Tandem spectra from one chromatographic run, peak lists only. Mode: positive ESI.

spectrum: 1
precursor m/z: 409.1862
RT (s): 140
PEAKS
- 87.042	15
- 103.049	20
- 115.994	37
- 133.078	16
- 136.082	20
- 139.046	16
- 167.070	20
- 169.044	22
- 175.014	19
- 176.092	18
- 192.068	28
- 209.075	18
- 218.063	18
- 222.074	20
- 227.048	14
- 239.123	21
- 243.051	26
- 249.111	14
- 251.125	20
- 265.115	16
- 268.081	22
- 278.162	21
- 278.191	21
- 279.151	22
- 286.085	18
- 293.042	24
- 305.175	22
- 321.136	17
- 359.114	22
- 373.215	16
- 391.194	129
- 392.203	22
- 393.204	23
- 406.680	15
- 407.194	34
- 409.190	999
$$$$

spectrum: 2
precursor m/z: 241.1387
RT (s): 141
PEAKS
- 86.087	21
- 111.039	20
- 123.074	28
- 125.091	24
- 126.049	60
- 132.097	25
- 145.098	20
- 153.089	21
- 155.069	31
- 160.099	36
- 163.086	28
- 177.095	17
- 179.108	20
- 181.045	23
- 181.115	32
- 183.063	26
- 183.132	26
- 187.105	31
- 194.077	20
- 196.165	19
- 197.121	41
- 203.006	28
- 205.085	17
- 207.060	28
- 219.114	31
- 222.075	45
- 223.130	57
- 224.082	24
- 224.108	26
- 226.038	18
- 241.138	999
$$$$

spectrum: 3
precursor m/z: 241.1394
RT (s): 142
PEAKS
- 87.035	43
- 89.935	31
- 99.038	80
- 113.053	27
- 126.052	501
- 127.050	42
- 127.071	40
- 128.051	48
- 130.073	29
- 132.100	127
- 133.095	32
- 135.079	87
- 143.094	34
- 145.015	40
- 160.078	37
- 164.056	32
- 164.075	37
- 165.089	43
- 165.118	40
- 168.050	37
- 179.120	35
- 180.042	43
- 180.082	37
- 181.124	48
- 194.078	29
- 197.128	98
- 204.058	29
- 206.121	42
- 207.135	42
- 214.060	31
- 223.108	100
- 224.098	42
- 230.083	37
- 233.110	37
- 239.133	31
- 241.137	999
$$$$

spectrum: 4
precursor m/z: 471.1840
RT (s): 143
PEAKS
- 155.065	47
- 175.006	17
- 181.050	27
- 188.115	17
- 193.087	20
- 197.040	20
- 205.091	17
- 209.084	22
- 234.081	44
- 235.095	19
- 241.175	23
- 244.086	36
- 251.125	118
- 252.131	50
- 253.130	23
- 259.077	25
- 261.105	25
- 267.172	22
- 317.089	60
- 337.087	22
- 337.127	18
- 342.214	20
- 343.076	21
- 361.106	17
- 369.070	19
- 369.220	17
- 381.054	19
- 389.659	17
- 425.106	24
- 441.171	68
- 442.274	29
- 451.189	17
- 456.260	17
- 469.136	159
- 469.246	28
- 471.184	999
$$$$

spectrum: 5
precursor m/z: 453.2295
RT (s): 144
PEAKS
- 165.053	23
- 171.127	19
- 184.056	29
- 209.076	91
- 210.086	20
- 225.144	43
- 233.052	30
- 237.026	20
- 240.116	34
- 241.139	28
- 251.063	23
- 255.126	33
- 265.099	50
- 265.143	29
- 267.078	19
- 267.117	133
- 267.152	204
- 271.096	62
- 277.079	20
- 291.102	24
- 298.102	28
- 307.094	37
- 309.109	23
- 339.096	30
- 359.153	24
- 367.067	22
- 393.210	26
- 409.170	64
- 433.210	19
- 435.176	24
- 435.221	131
- 436.179	20
- 436.224	61
- 438.241	23
- 451.216	57
- 453.229	999
$$$$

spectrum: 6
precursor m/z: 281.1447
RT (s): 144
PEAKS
- 81.064	328
- 99.038	397
- 101.054	493
- 123.113	246
- 127.100	233
- 135.076	274
- 139.057	547
- 140.047	301
- 143.095	246
- 171.009	260
- 171.042	246
- 175.073	260
- 177.086	274
- 195.061	520
- 196.134	246
- 198.998	356
- 204.081	260
- 216.086	356
- 221.129	287
- 233.075	369
- 235.089	287
- 240.061	246
- 240.129	260
- 251.022	287
- 251.119	246
- 252.141	274
- 253.071	342
- 253.098	246
- 259.025	534
- 259.055	274
- 263.156	328
- 265.110	848
- 265.141	999
- 266.023	274
- 276.065	301
- 279.113	643
$$$$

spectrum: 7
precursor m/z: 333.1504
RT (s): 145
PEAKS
- 76.032	16
- 86.091	11
- 95.044	16
- 102.043	19
- 118.040	10
- 133.100	10
- 142.963	16
- 149.055	212
- 149.167	10
- 150.058	48
- 151.071	14
- 153.124	11
- 156.008	14
- 176.113	17
- 183.067	11
- 205.078	20
- 229.090	14
- 237.130	17
- 246.129	11
- 261.317	14
- 270.189	11
- 275.095	10
- 287.072	10
- 289.690	14
- 295.013	14
- 296.186	30
- 305.145	13
- 311.097	41
- 316.081	9
- 316.117	9
- 319.033	11
- 322.665	16
- 331.136	230
- 331.182	33
- 333.151	999
$$$$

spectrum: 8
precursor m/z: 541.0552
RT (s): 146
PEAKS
- 156.009	270
- 157.010	21
- 181.046	108
- 267.156	103
- 269.137	52
- 271.030	999
- 272.031	100
- 273.027	47
- 281.135	32
- 283.151	97
- 284.147	22
- 343.098	20
- 353.193	26
- 434.107	21
- 479.246	229
- 480.255	22
- 539.169	39
- 539.273	32
- 539.307	34
$$$$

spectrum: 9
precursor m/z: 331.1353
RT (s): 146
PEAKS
- 107.044	113
- 147.081	82
- 149.026	82
- 149.055	999
- 154.094	87
- 165.058	108
- 167.031	102
- 167.106	87
- 171.033	200
- 174.090	123
- 181.048	179
- 195.089	169
- 203.142	133
- 217.081	82
- 218.100	87
- 223.003	92
- 225.042	82
- 225.128	113
- 239.126	82
- 244.161	205
- 247.109	118
- 253.118	92
- 259.021	154
- 260.085	128
- 272.094	220
- 276.165	92
- 283.030	143
- 293.014	108
- 294.207	118
- 297.101	149
- 301.024	164
- 312.054	226
- 314.202	231
- 315.127	246
- 315.177	97
- 326.984	118
$$$$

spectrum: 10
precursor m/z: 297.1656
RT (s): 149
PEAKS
- 79.043	82
- 97.032	61
- 123.076	61
- 141.063	105
- 155.028	64
- 165.086	67
- 167.071	85
- 169.084	131
- 170.973	93
- 173.095	91
- 176.984	73
- 183.081	70
- 193.137	70
- 201.048	61
- 203.046	91
- 219.125	85
- 226.118	70
- 236.070	79
- 239.108	79
- 239.132	85
- 241.056	61
- 244.080	64
- 248.266	70
- 251.946	88
- 253.083	76
- 254.074	131
- 254.129	120
- 255.060	79
- 263.164	73
- 272.076	93
- 280.115	61
- 281.083	82
- 295.118	111
- 295.142	248
- 295.194	111
- 297.164	999
$$$$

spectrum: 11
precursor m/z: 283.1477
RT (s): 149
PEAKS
- 83.082	25
- 84.048	23
- 87.039	19
- 99.036	17
- 116.064	18
- 121.096	17
- 135.076	16
- 141.086	20
- 149.057	20
- 149.097	15
- 163.073	16
- 180.067	15
- 183.059	23
- 183.095	37
- 187.076	19
- 200.001	16
- 203.119	19
- 211.040	20
- 223.055	25
- 225.109	24
- 234.990	22
- 235.043	22
- 261.095	18
- 263.115	16
- 264.065	20
- 265.139	148
- 266.136	24
- 266.160	18
- 267.118	20
- 267.170	20
- 269.040	20
- 279.102	17
- 281.094	22
- 281.144	49
- 281.188	16
- 283.150	999
$$$$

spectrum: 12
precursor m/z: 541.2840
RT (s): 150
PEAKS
- 85.021	24
- 127.030	27
- 129.010	26
- 151.033	34
- 175.027	26
- 181.045	134
- 225.108	153
- 249.107	51
- 267.156	96
- 268.121	29
- 276.073	32
- 277.193	27
- 279.070	33
- 281.152	31
- 283.145	63
- 295.155	41
- 297.165	40
- 299.146	33
- 315.143	65
- 322.038	28
- 335.707	29
- 336.168	27
- 337.106	203
- 338.105	35
- 343.109	37
- 347.165	40
- 348.156	30
- 479.222	28
- 497.222	86
- 498.245	30
- 500.300	38
- 503.210	26
- 523.273	106
- 539.177	253
- 539.271	31
- 541.280	999
$$$$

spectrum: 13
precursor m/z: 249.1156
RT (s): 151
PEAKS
- 106.068	21
- 111.077	20
- 115.033	28
- 123.088	38
- 125.093	39
- 143.103	18
- 147.093	24
- 155.075	24
- 157.090	29
- 161.055	20
- 164.053	21
- 171.075	25
- 173.043	20
- 173.083	24
- 173.132	23
- 174.134	22
- 175.093	35
- 191.047	23
- 196.086	27
- 197.007	23
- 201.008	24
- 203.127	20
- 204.067	18
- 205.088	22
- 207.054	24
- 211.065	38
- 215.019	22
- 215.045	23
- 230.125	39
- 231.088	19
- 233.072	26
- 237.008	22
- 238.110	30
- 238.867	30
- 243.021	18
- 249.116	999
$$$$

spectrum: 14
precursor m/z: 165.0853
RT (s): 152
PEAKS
- 105.028	98
- 109.097	43
- 118.912	57
- 121.098	74
- 148.085	60
- 162.007	69
- 165.084	999
$$$$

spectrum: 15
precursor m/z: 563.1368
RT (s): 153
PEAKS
- 79.044	25
- 125.088	26
- 149.060	22
- 160.053	26
- 171.062	22
- 181.061	34
- 189.097	24
- 207.116	22
- 213.040	24
- 249.071	156
- 250.066	26
- 251.124	49
- 277.069	105
- 291.167	30
- 294.191	22
- 307.104	22
- 309.124	35
- 321.128	55
- 325.201	24
- 335.142	25
- 337.106	563
- 338.114	150
- 365.085	151
- 367.092	31
- 373.015	26
- 383.134	24
- 387.131	122
- 417.078	28
- 451.044	24
- 461.090	25
- 462.764	22
- 511.712	23
- 527.157	22
- 529.202	23
- 560.262	28
- 563.136	999
$$$$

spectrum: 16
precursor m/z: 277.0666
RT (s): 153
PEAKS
- 86.058	13
- 101.048	13
- 111.072	13
- 121.070	11
- 129.047	171
- 129.095	12
- 130.081	12
- 133.049	13
- 141.088	12
- 151.035	22
- 156.071	11
- 170.980	15
- 171.002	12
- 181.093	15
- 182.057	23
- 184.046	13
- 184.131	15
- 191.104	12
- 195.999	11
- 197.095	14
- 202.107	12
- 204.105	15
- 222.068	12
- 225.141	18
- 230.123	12
- 233.889	19
- 236.059	12
- 237.026	12
- 241.132	13
- 243.157	13
- 257.077	15
- 259.087	16
- 259.116	14
- 259.161	16
- 275.086	12
- 277.067	999
$$$$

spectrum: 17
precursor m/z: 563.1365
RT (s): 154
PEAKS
- 133.084	71
- 178.994	44
- 202.092	47
- 205.043	52
- 211.121	49
- 216.121	58
- 223.089	65
- 233.064	50
- 244.142	49
- 245.123	67
- 249.070	124
- 251.125	59
- 265.142	64
- 267.157	52
- 277.067	159
- 283.143	58
- 307.164	58
- 314.688	47
- 319.133	50
- 321.133	55
- 323.146	88
- 325.076	59
- 325.172	55
- 325.208	47
- 337.103	555
- 338.105	229
- 359.098	44
- 365.085	161
- 366.080	49
- 383.106	45
- 395.729	49
- 482.148	47
- 484.169	45
- 503.307	126
- 561.192	62
- 563.139	999
$$$$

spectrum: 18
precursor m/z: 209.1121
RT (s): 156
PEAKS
- 83.044	65
- 83.071	51
- 99.039	37
- 99.075	31
- 111.076	37
- 121.093	31
- 123.075	59
- 124.042	100
- 127.065	33
- 131.079	39
- 133.094	61
- 134.090	47
- 135.080	33
- 135.119	31
- 140.054	51
- 149.054	311
- 153.082	31
- 161.023	53
- 162.097	47
- 164.101	43
- 165.085	37
- 173.089	43
- 173.130	47
- 174.140	33
- 179.052	53
- 181.040	43
- 182.088	43
- 190.116	63
- 191.064	39
- 191.140	63
- 193.081	84
- 209.113	999
$$$$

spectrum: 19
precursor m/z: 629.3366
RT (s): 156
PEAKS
- 107.055	39
- 131.079	48
- 181.043	52
- 205.045	51
- 225.108	35
- 249.115	43
- 261.145	50
- 267.150	57
- 283.154	51
- 285.015	120
- 287.010	55
- 307.077	39
- 312.152	35
- 312.204	38
- 312.715	38
- 326.207	38
- 339.137	45
- 351.154	52
- 353.187	40
- 365.136	57
- 384.197	40
- 391.147	59
- 462.249	36
- 469.160	43
- 469.486	42
- 502.304	48
- 532.528	51
- 551.846	46
- 555.451	36
- 558.003	43
- 562.341	49
- 583.377	45
- 585.281	115
- 611.322	51
- 627.327	49
- 629.335	999
$$$$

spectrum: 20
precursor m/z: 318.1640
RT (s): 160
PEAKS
- 119.078	82
- 120.044	82
- 133.055	75
- 137.054	129
- 148.112	75
- 149.055	437
- 150.060	247
- 151.033	324
- 151.064	141
- 159.067	134
- 163.107	92
- 175.073	85
- 177.052	205
- 186.089	66
- 193.068	71
- 225.148	75
- 229.034	68
- 246.070	66
- 252.194	205
- 253.112	92
- 254.178	63
- 257.068	71
- 257.140	66
- 258.166	73
- 270.207	449
- 271.090	160
- 271.194	68
- 273.111	63
- 281.148	66
- 293.065	75
- 302.037	66
- 314.086	75
- 316.156	78
- 316.210	376
- 316.655	106
- 318.166	999
$$$$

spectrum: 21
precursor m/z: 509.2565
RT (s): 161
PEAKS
- 129.080	10
- 133.086	12
- 181.047	193
- 186.062	11
- 194.133	11
- 199.054	38
- 219.098	57
- 237.109	13
- 251.126	12
- 265.138	45
- 266.140	15
- 266.991	11
- 267.156	328
- 268.164	46
- 277.109	10
- 279.117	24
- 281.135	22
- 297.102	12
- 299.117	12
- 300.675	10
- 308.110	14
- 314.188	11
- 335.097	18
- 337.114	19
- 338.104	11
- 343.098	24
- 353.150	13
- 355.127	12
- 437.208	12
- 481.733	14
- 489.254	10
- 503.295	10
- 507.144	12
- 507.240	17
- 507.272	19
- 509.258	999
$$$$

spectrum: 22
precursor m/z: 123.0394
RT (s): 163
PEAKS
- 79.048	745
- 95.079	31
- 105.031	148
- 106.037	35
- 113.958	30
- 123.039	999
$$$$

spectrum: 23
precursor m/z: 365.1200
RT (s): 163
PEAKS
- 89.051	14
- 105.027	46
- 123.040	15
- 147.034	16
- 155.002	14
- 159.113	14
- 167.065	21
- 170.084	12
- 171.099	17
- 173.061	14
- 178.074	12
- 182.060	15
- 219.069	11
- 221.135	15
- 235.089	23
- 247.072	17
- 251.094	22
- 262.116	12
- 265.108	15
- 304.086	12
- 309.171	25
- 313.113	12
- 319.048	27
- 319.667	12
- 321.097	17
- 334.124	18
- 343.055	12
- 347.132	19
- 350.223	13
- 362.190	24
- 362.235	12
- 362.691	297
- 362.922	16
- 363.191	142
- 363.226	22
- 365.125	999
$$$$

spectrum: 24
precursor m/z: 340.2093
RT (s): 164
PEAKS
- 80.047	199
- 87.035	52
- 89.053	971
- 102.062	260
- 105.030	54
- 107.063	76
- 124.075	159
- 131.105	52
- 133.081	999
- 134.086	109
- 142.084	92
- 146.089	260
- 155.094	260
- 162.132	48
- 162.960	50
- 163.073	246
- 169.024	61
- 177.110	391
- 191.071	54
- 196.110	52
- 199.123	61
- 201.028	90
- 201.945	57
- 213.108	65
- 221.136	124
- 230.971	61
- 234.980	63
- 235.097	66
- 245.148	72
- 248.118	57
- 265.151	52
- 278.081	50
- 307.094	48
- 321.173	68
- 338.103	465
- 338.165	48
$$$$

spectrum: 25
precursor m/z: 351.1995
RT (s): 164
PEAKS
- 89.054	280
- 90.058	65
- 91.048	54
- 105.027	75
- 124.072	99
- 133.083	140
- 143.000	65
- 144.074	347
- 155.105	52
- 166.088	144
- 167.067	92
- 177.108	225
- 178.113	122
- 183.062	65
- 188.109	161
- 189.040	68
- 195.117	65
- 199.114	52
- 201.003	54
- 210.112	79
- 214.050	70
- 235.097	57
- 237.029	151
- 243.131	55
- 254.140	57
- 265.114	55
- 265.167	58
- 283.175	75
- 293.071	55
- 310.086	999
- 312.086	57
- 319.095	206
- 320.104	96
- 333.126	65
- 333.210	62
- 349.159	109
$$$$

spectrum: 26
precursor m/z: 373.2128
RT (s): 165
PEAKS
- 80.050	53
- 87.037	64
- 89.054	925
- 131.066	110
- 133.081	672
- 134.083	55
- 144.075	999
- 149.057	122
- 151.110	69
- 153.078	76
- 165.088	58
- 166.086	912
- 167.093	56
- 177.111	627
- 188.101	580
- 191.139	76
- 199.126	56
- 209.118	85
- 209.152	114
- 210.113	180
- 217.100	110
- 221.138	98
- 222.132	79
- 232.128	84
- 239.103	68
- 239.162	68
- 241.124	58
- 242.037	74
- 283.172	95
- 287.145	66
- 297.993	63
- 351.201	69
- 355.221	74
- 357.205	61
$$$$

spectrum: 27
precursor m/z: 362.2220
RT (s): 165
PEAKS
- 80.047	238
- 87.037	86
- 89.053	783
- 102.061	420
- 107.064	109
- 111.068	33
- 115.074	28
- 124.076	280
- 131.064	35
- 133.082	999
- 134.085	34
- 135.085	50
- 139.108	28
- 142.088	54
- 146.088	145
- 151.033	27
- 155.096	350
- 163.073	146
- 164.098	69
- 168.103	54
- 169.046	30
- 177.109	470
- 178.113	36
- 179.055	31
- 187.100	48
- 195.120	27
- 199.124	176
- 221.134	65
- 224.114	28
- 243.146	28
- 253.129	36
- 284.160	30
- 302.103	39
- 310.113	30
- 353.217	39
- 360.172	73
$$$$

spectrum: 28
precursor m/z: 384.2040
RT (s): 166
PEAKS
- 89.053	15
- 90.039	6
- 124.081	8
- 133.082	22
- 139.071	7
- 142.019	7
- 157.072	6
- 159.045	7
- 166.086	11
- 167.071	7
- 168.047	7
- 177.106	14
- 182.149	6
- 188.103	9
- 189.113	6
- 199.127	6
- 210.124	7
- 221.138	11
- 224.169	6
- 233.136	9
- 243.151	6
- 249.160	5
- 264.145	7
- 267.119	10
- 359.682	9
- 365.117	7
- 373.206	10
- 381.693	40
- 382.201	22
- 382.694	8
- 384.204	999
$$$$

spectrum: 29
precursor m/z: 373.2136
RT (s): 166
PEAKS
- 89.054	40
- 109.096	85
- 119.080	89
- 120.082	24
- 121.094	35
- 123.076	32
- 133.084	38
- 135.113	221
- 137.092	38
- 144.074	51
- 149.054	33
- 166.085	34
- 175.143	110
- 177.109	31
- 188.102	29
- 193.155	318
- 194.156	30
- 210.110	32
- 211.167	999
- 212.171	58
$$$$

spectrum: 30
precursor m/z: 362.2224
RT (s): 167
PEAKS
- 80.049	190
- 87.036	82
- 89.053	708
- 102.061	142
- 107.067	121
- 111.066	60
- 124.076	321
- 125.126	71
- 131.067	60
- 133.082	999
- 155.096	277
- 161.088	71
- 162.132	76
- 163.069	124
- 164.077	55
- 164.098	55
- 172.035	64
- 177.108	483
- 178.095	80
- 183.084	69
- 189.047	64
- 193.138	108
- 195.095	55
- 197.125	69
- 199.122	124
- 221.136	110
- 224.129	78
- 226.063	62
- 256.078	57
- 261.131	69
- 262.073	64
- 268.097	117
- 283.177	73
- 288.161	64
- 360.151	69
- 360.195	131
$$$$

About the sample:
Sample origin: Homo sapiens
Acquired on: maXis
Study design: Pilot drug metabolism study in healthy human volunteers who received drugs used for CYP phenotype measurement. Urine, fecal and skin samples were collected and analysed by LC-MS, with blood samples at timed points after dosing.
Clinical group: healthy
Material: skin
Title: DrugMetabolism
Accession: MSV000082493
